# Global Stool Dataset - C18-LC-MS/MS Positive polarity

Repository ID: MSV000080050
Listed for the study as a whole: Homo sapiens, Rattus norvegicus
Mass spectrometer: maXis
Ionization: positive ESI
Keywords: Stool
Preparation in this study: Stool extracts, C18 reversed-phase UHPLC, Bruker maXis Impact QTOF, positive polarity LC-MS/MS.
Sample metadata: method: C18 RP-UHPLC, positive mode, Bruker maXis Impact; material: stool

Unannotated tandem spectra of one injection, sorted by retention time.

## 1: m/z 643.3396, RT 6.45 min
#Product m/z|RA
126.096|15
166.092|15
168.105|37
180.108|100
181.109|32
275.183|32
303.179|29
305.194|12
308.113|11
335.153|13
347.172|15
348.179|29
375.154|33
376.155|11
432.225|17
435.228|14
484.166|12
500.236|48
501.249|18
502.246|13
641.416|12
643.335|14

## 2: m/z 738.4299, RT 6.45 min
#Product m/z|RA
155.077|7
166.093|9
168.104|8
180.107|100
181.111|16
185.137|5
289.160|6
293.195|8
305.194|18
324.117|12
377.221|8
432.260|10
434.243|21
435.235|6
468.181|7
474.185|5
593.190|5
594.288|6
595.371|6
615.351|7
721.335|6
736.406|5

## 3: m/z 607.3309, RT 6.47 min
#Product m/z|RA
108.085|11
126.094|5
148.079|19
150.096|39
166.091|37
167.093|5
168.107|100
180.107|16
233.171|6
242.143|3
273.168|11
275.184|44
291.178|14
293.195|77
301.164|41
302.169|8
303.174|4
315.061|4
464.233|4
465.238|3
484.256|4
589.319|3

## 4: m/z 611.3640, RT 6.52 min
#Product m/z|RA
108.085|11
126.096|7
136.115|6
150.096|38
151.098|4
166.089|5
168.107|100
169.111|9
180.107|67
181.110|9
233.172|8
275.184|40
276.187|8
287.150|12
293.196|88
294.198|12
301.165|16
302.167|8
303.178|5
305.159|12
319.179|4
611.362|4

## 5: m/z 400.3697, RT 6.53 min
#Product m/z|RA
107.053|12
108.084|6
120.092|3
148.103|5
150.094|6
157.104|3
159.124|3
166.092|5
168.108|37
169.111|3
180.105|5
195.119|4
213.163|3
255.116|3
256.149|3
270.149|3
271.178|3
274.149|4
275.186|5
293.196|7
398.355|5
400.370|100

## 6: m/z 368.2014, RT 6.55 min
#Product m/z|RA
107.088|10
116.075|9
117.074|9
123.031|9
131.020|14
131.091|18
132.016|100
133.105|8
134.012|9
145.109|8
146.031|19
158.032|9
160.049|13
161.136|8
187.154|13
192.040|14
204.182|10
262.169|17
308.178|46
309.178|13
322.193|38
368.201|16

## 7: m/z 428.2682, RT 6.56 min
#Product m/z|RA
122.064|10
124.080|13
136.116|100
137.120|10
140.111|12
150.061|9
150.098|6
161.138|13
168.107|10
180.106|14
187.119|5
255.218|6
259.188|34
273.230|24
285.169|6
303.180|19
304.188|6
311.215|5
383.142|5
390.279|6
411.318|7
412.332|9

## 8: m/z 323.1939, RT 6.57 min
#Product m/z|RA
91.059|11
93.059|7
97.070|7
98.061|10
105.072|13
107.089|9
124.075|7
125.030|7
126.107|9
131.078|7
149.027|12
180.140|8
194.159|7
197.137|10
199.154|10
205.080|7
215.122|8
220.211|9
250.115|10
258.152|7
266.129|8
323.194|100

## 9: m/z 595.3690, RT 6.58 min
#Product m/z|RA
126.094|4
138.096|4
142.029|3
166.092|10
168.106|11
180.108|100
181.111|7
245.173|8
287.183|9
288.170|5
293.198|5
303.179|6
305.196|49
306.198|8
344.183|6
345.192|24
346.194|8
430.284|32
431.287|5
470.280|36
471.284|15
595.369|26

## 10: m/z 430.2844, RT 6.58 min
#Product m/z|RA
119.088|14
126.095|13
136.116|100
137.120|24
145.106|16
150.095|15
161.136|19
162.098|13
162.135|13
164.111|21
180.106|27
202.093|13
255.216|19
259.188|19
260.190|13
271.221|13
273.229|40
303.177|24
304.185|13
412.335|20
414.353|27
415.344|14

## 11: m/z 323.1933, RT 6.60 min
#Product m/z|RA
126.094|4
131.045|3
131.086|6
149.027|12
149.136|3
150.098|3
151.105|3
156.099|4
169.071|3
175.120|4
180.105|6
185.107|4
190.002|3
206.112|3
210.063|3
221.218|5
236.074|3
259.174|3
263.092|3
277.161|3
321.225|3
323.193|100

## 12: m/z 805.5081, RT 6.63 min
#Product m/z|RA
148.116|29
149.118|4
155.074|7
165.143|8
168.107|7
180.107|100
181.109|8
209.134|40
275.186|5
293.196|9
305.195|41
306.194|14
343.212|5
388.231|21
389.236|6
430.285|6
501.322|18
502.327|12
513.321|78
514.327|18
515.328|8
617.348|7
